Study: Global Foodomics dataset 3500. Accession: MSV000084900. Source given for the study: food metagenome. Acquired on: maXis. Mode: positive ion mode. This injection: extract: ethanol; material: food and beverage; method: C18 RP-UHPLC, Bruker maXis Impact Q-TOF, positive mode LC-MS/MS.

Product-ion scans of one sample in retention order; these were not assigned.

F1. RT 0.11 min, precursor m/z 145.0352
{84.960;100|122.019;60|102.970;21|121.966;15|120.981;8|99.044;6|97.008;4|85.963;3|56.965;3|62.929;2}

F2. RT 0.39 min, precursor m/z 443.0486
{277.000;100|174.969;34|198.969;27|397.043;17|210.969;16|234.990;15|337.021;13|186.969;12|191.039;11|272.065;9|216.979;8|295.011;7|233.982;7|228.979;6|289.000;6|278.003;5|182.034;5|215.971;5|275.991;4|263.060;4|85.028;4|240.979;4|258.989;3|200.045;3|132.958;3|100.112;3|97.028;3|185.961;3|222.969;3|173.961;3|319.012;2|158.974;2|127.039;2}

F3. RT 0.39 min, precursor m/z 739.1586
{277.000;100|397.043;28|198.969;20|337.022;18|174.969;13|228.979;12|456.055;11|295.010;10|216.980;9|234.989;8|186.969;7|210.968;7|278.004;6|319.012;5|258.989;5|275.992;5|331.011;5|457.058;4|289.000;4|233.982;3|215.971;3|307.011;3|396.035;3|349.021;3|173.961;3|253.001;3|185.961;2|398.045;2}

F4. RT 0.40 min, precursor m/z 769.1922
{279.038;100|261.028;79|321.049;56|483.102;53|427.075;38|393.073;15|603.145;10|170.997;9|280.042;7|158.997;7|484.110;4|333.049;4|307.033;3|201.008;3|262.031;3|219.019;3|189.008;3|213.009;3|194.997;2|291.040;2}

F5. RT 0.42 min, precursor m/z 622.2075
{280.092;100|221.019;52|104.107;37|86.096;4}

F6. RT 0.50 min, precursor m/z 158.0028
{125.003;100|106.992;44|97.008;40|128.951;14|55.935;12|111.968;9|146.961;9|78.997;7|135.945;6|129.979;5|153.956;5|102.091;5|56.965;4|88.968;4|90.948;3|125.961;3|112.112;3|115.964;2|72.937;2|70.942;2}

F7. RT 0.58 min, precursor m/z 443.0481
{277.000;100|174.969;37|198.969;26|397.042;20|210.969;15|337.022;12|234.990;12|186.969;11|228.979;9|216.978;8|295.012;7|278.003;6|288.999;5|233.982;5|258.989;2}

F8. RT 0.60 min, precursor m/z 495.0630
{329.015;100|277.000;16|301.020;15|283.008;6|279.038;5|174.971;4|198.970;4|186.053;4|234.988;4|261.030;4|445.896;4|238.207;4|144.833;3}

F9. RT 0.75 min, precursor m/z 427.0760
{279.038;100|261.028;77|321.049;34|170.996;19|219.018;13|189.007;12|158.996;9|177.007;8|201.007;8|185.012;7|307.032;7|427.075;7|98.975;5|280.041;5|237.029;5|213.007;4|143.002;4|262.032;3|194.996;3}

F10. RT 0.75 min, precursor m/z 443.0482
{277.000;100|174.969;40|198.969;23|397.043;17|210.969;13|234.990;12|337.020;11|216.979;10|186.969;10|295.012;5|289.000;5|233.982;5|278.004;4|276.973;3|228.979;3|413.741;3|233.833;3}

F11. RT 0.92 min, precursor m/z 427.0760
{279.038;100|261.028;72|321.049;31|170.996;15|189.007;13|219.018;12|158.997;11|237.029;8|201.007;7|307.033;6|177.007;6|427.077;6|143.002;5|185.012;5|98.976;4|262.032;4|322.053;4|213.007;2}

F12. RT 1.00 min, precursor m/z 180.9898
{105.034;100|111.968;26|106.037;14|139.982;12|129.979;9|157.993;7|157.974;7|116.966;6|85.028;5|139.964;5|70.942;4|140.068;3|95.049;3|84.960;3}
